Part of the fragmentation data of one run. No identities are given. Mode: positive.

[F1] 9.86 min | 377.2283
strong (>30%): 359.2013
medium (5-30%): 360.3172 261.0882 221.1562 123.0307 195.1793 317.1498 341.2653 301.2403 292.9387

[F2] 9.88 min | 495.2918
strong (>30%): 477.4022 439.2222 437.2505 476.7832
medium (5-30%): 435.3395 436.1895 478.4007 463.3445 391.3521 459.4625

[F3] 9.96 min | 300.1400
strong (>30%): 283.1920 282.2393
medium (5-30%): 268.3363 240.2476 138.9903 200.1804 111.0493 258.2881 264.1309 242.1110

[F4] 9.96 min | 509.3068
strong (>30%): 490.9460 175.9486 242.9318
medium (5-30%): 123.0802 318.2007 435.3273 345.0143 175.9688 142.1310 316.3762

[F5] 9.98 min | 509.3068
strong (>30%): 491.2549 449.1979 451.1197
medium (5-30%): 492.2199 490.5229 421.3016 450.1775 497.5582 435.1099 473.3562

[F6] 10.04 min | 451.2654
strong (>30%): 433.3275
medium (5-30%): 434.2017 415.3460 363.2978 391.3224 393.3089 407.1985 365.9182 419.2914 177.0415

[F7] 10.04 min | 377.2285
strong (>30%): 261.0438 279.0536
medium (5-30%): 235.0653 217.0535 123.0801 278.8528 214.9524 296.8647 109.0996 203.7734

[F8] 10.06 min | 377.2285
strong (>30%): 359.2651
medium (5-30%): 317.1716 261.1342 321.2601 335.2130 360.1773 222.2841 195.0907 122.9701 319.1226

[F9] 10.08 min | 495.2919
strong (>30%): 477.3018 435.2678 437.0688 495.2940 439.1723
medium (5-30%): 478.3731 476.5557 463.3487 408.2649 487.0200

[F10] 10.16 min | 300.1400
strong (>30%): 282.2799 283.2910 239.9538 265.1937
medium (5-30%): 199.1186 241.0117 268.1818 228.1721 223.2204 254.1514

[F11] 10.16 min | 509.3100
strong (>30%): 490.9468 242.9339
medium (5-30%): 426.9933 379.9055 488.0412 465.5022 261.0486 301.1055

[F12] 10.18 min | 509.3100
strong (>30%): 491.3028 449.1825
medium (5-30%): 492.3076 473.4059 450.1507 421.2007 423.9532 490.4020 451.4584 435.3055

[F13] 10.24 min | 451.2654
strong (>30%): 433.3023
medium (5-30%): 391.2212 415.2543 434.1951 405.2542 432.3016 410.1341 419.2826 351.3708 393.0794

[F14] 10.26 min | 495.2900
strong (>30%): 477.3190
medium (5-30%): 439.2012 436.1994 437.2600 478.2591 435.2705 459.2325 421.2098 486.5610 410.9648

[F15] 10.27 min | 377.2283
strong (>30%): 261.0437 279.0534 235.0646
medium (5-30%): 109.1006 325.0707 263.1602 120.0018 95.0848 237.9924 90.8954

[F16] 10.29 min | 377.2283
strong (>30%): 359.1613
medium (5-30%): 317.1289 335.1220 194.9990 261.0894 341.1709 360.2694 289.2720 358.1742 281.1822

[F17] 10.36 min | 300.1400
strong (>30%): 282.1362 283.0954 268.0888
medium (5-30%): 254.1222 240.1151 114.1522 212.2524 213.0027 236.2597 243.0655

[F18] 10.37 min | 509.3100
strong (>30%): 490.9460 426.9782
medium (5-30%): 175.9494 223.0947 232.0770 135.9561 170.8208 340.3195 465.4432 136.9342

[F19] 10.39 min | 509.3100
strong (>30%): 491.4091 490.7039 492.3759 450.1726
medium (5-30%): 449.2627 421.2386 500.6082 423.7825 451.1118 477.3765

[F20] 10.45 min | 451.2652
strong (>30%): 433.3318
medium (5-30%): 391.3008 432.2970 434.1605 415.2847 393.4673 410.2633 419.4461 407.0690 150.9672

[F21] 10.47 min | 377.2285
strong (>30%): 359.1905 316.9300
medium (5-30%): 289.1390 123.0146 360.2437 303.2539 317.8211 319.2811 261.0862 205.2203

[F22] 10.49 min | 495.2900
strong (>30%): 477.2653 439.2614 435.2162 478.2905 437.1494
medium (5-30%): 122.9563 436.0784 476.2702 407.2928 323.0089

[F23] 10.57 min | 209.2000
strong (>30%): 191.0900 149.0091 166.9794
medium (5-30%): 182.1974 177.2237 139.0717 163.2131 100.1230 151.0069 135.0628

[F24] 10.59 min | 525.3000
strong (>30%): 508.2306 507.3234 516.3974 465.3452
medium (5-30%): 525.2999 467.3918 437.3148 481.2531 508.9425 489.3920

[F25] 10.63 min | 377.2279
strong (>30%): 261.0434 279.0539 235.0645
medium (5-30%): 217.0544 123.0804 123.1177 253.0710 216.9475 193.7799 133.1698

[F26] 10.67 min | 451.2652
strong (>30%): 433.2635
medium (5-30%): 393.2764 391.3206 434.3810 365.9410 419.2379 415.2816 442.6643 432.2675 392.4160

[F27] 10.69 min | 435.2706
strong (>30%): 417.1915
medium (5-30%): 375.1879 435.2686 322.7033 377.2879 399.2108 418.2797 329.0993 391.1861 321.0544

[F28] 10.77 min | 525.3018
strong (>30%): 507.3819 508.3627 465.2625 467.2755 516.0931
medium (5-30%): 479.3757 516.8416 506.4003 437.0906 489.1663

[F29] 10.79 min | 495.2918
strong (>30%): 477.3477 439.1569 435.2441 436.0854 478.3478
medium (5-30%): 476.4287 459.3583 437.2800 407.2979 335.2948

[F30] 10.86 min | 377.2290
strong (>30%): 261.0433 279.0545 235.0639
medium (5-30%): 217.0520 109.1016 318.8299 123.0800 298.2557 343.7924 276.2776

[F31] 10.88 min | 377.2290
strong (>30%): 359.2276
medium (5-30%): 317.0326 335.0258 123.0870 360.1996 260.9153 331.3492 336.2981 289.1889 341.2227

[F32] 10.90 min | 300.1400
strong (>30%): 283.1775 282.1276
medium (5-30%): 264.9915 258.1916 240.1700 151.1355 267.8987 259.0283 272.3140 199.2235

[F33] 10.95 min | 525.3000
strong (>30%): 507.2275 508.1250 465.3994 467.3279
medium (5-30%): 506.3624 439.8124 451.2462 481.2263 516.4594 479.2631

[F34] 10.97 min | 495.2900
strong (>30%): 477.3623 439.2119 435.1933 436.1343 437.1810 463.2965
medium (5-30%): 407.2062 478.3229 486.9928 476.5356

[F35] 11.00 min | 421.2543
strong (>30%): 403.3593
medium (5-30%): 361.2675 323.2086 154.8972 363.2242 385.2836 404.1995 333.2593 263.1527 338.9773

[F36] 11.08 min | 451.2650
strong (>30%): 433.3353 391.2209
medium (5-30%): 393.1746 415.3162 434.2564 432.4503 419.2918 377.2140 366.0937 423.4576

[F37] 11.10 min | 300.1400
strong (>30%): 282.0772 283.0905
medium (5-30%): 268.1677 182.1513 240.2504 255.1490 265.1164 241.1041 114.0866 194.0498

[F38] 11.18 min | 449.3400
strong (>30%): 431.1649
medium (5-30%): 391.3188 389.3605 432.2590 361.1715 417.3533 403.3117 291.1130 413.3159 441.2578

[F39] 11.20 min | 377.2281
strong (>30%): 359.2412 317.1645
medium (5-30%): 261.1308 303.3468 195.1190 368.7953 221.2708 341.3155 349.2330 123.0317

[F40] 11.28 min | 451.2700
strong (>30%): 433.2709
medium (5-30%): 415.2411 391.3941 393.2971 410.1420 363.3017 419.4265 366.0361 405.3372 434.2114

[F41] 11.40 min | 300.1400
strong (>30%): 283.1396 282.2146 254.0667
medium (5-30%): 212.1098 168.1444 240.1353 227.0457 225.0925 264.2771 140.9515

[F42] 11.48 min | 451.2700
strong (>30%): 433.3200
medium (5-30%): 391.2696 415.1410 419.3336 434.3337 366.0402 432.2933 377.2718 363.2821 393.2257

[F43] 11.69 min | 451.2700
strong (>30%): 433.3056
medium (5-30%): 415.2517 432.6821 391.2776 377.2558 393.2279 392.2588 419.2101 434.2946 363.1809

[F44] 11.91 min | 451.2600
strong (>30%): 433.2717
medium (5-30%): 434.3327 391.0160 415.4253 405.2490 407.3204 393.2861 314.9634 366.2762 408.8396

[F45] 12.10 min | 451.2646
strong (>30%): 433.2452
medium (5-30%): 434.2101 391.2060 415.1891 432.2641 419.1194 407.2138 345.1483 393.3342 405.4833

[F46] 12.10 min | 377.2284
strong (>30%): 261.0435 279.0536
medium (5-30%): 235.0650 217.0530 123.0797 123.1171 165.1078 261.7249 279.8291 137.0580

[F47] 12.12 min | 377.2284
strong (>30%): 359.3192
medium (5-30%): 123.1246 195.1797 261.0714 360.1550 317.0996 303.1945 341.2132 331.3033 176.9546

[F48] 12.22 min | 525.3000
strong (>30%): 507.4026 516.4599 508.4447 465.2027 493.3358 467.2497
medium (5-30%): 489.2663 451.3993 437.1471 517.2637

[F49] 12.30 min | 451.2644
strong (>30%): 433.3437
medium (5-30%): 391.1359 434.4359 365.9723 432.3799 407.1302 392.1357 410.2964 415.3777 367.0036

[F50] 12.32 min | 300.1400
strong (>30%): 282.3263 283.2332 268.3383
medium (5-30%): 265.2909 254.1722 241.1157 114.1541 202.1840 240.0318 264.2737

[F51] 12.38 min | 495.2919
strong (>30%): 477.0826 439.0980 478.1818
medium (5-30%): 435.2533 437.1480 436.0890 459.3704 407.1439 453.4966 339.1503

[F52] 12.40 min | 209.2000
strong (>30%): 191.0435 148.9620 167.0307
medium (5-30%): 163.1347 182.1393 151.0533 181.1641 125.0759 138.9999 100.0263

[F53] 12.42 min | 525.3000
strong (>30%): 507.2332 508.2435 516.3498 465.1644 467.3471
medium (5-30%): 440.0610 481.2415 509.0340 489.4909 353.3627

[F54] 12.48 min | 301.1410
strong (>30%): 283.1417 241.1050 284.2748 256.1793
medium (5-30%): 171.0658 223.2549 253.1965 215.2167 213.1174 265.1912

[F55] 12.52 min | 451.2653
strong (>30%): 433.2206
medium (5-30%): 391.0988 415.3080 432.2594 377.2921 392.1303 393.2038 365.9437 442.9239 434.3876

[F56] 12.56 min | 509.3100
strong (>30%): 490.9444 242.9339
medium (5-30%): 208.7574 490.4635 421.1801 91.9505 175.2084 477.3512 116.0569 238.8922

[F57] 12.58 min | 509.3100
strong (>30%): 491.4623 449.1572 492.4102 451.2470 490.5738 450.0878
medium (5-30%): 435.2723 447.1303 379.2284 423.8141

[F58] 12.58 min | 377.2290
strong (>30%): 261.0437 279.0540 235.0646
medium (5-30%): 217.0543 123.0802 216.9492 137.0968 247.1436 133.9616 285.0451

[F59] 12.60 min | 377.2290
strong (>30%): 359.3069 195.1665 321.0909 123.1083 317.1093 319.2461
medium (5-30%): 360.2829 345.3343 331.3458 318.1164

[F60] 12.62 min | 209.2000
strong (>30%): 191.0158 148.9411 167.0521
medium (5-30%): 151.0945 152.0743 180.9691 139.1179 123.1163 124.0657 152.9894

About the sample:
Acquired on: LTQ Velos ETD
Run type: blank
Method: LC-MS/MS lipidomics, positive mode
Data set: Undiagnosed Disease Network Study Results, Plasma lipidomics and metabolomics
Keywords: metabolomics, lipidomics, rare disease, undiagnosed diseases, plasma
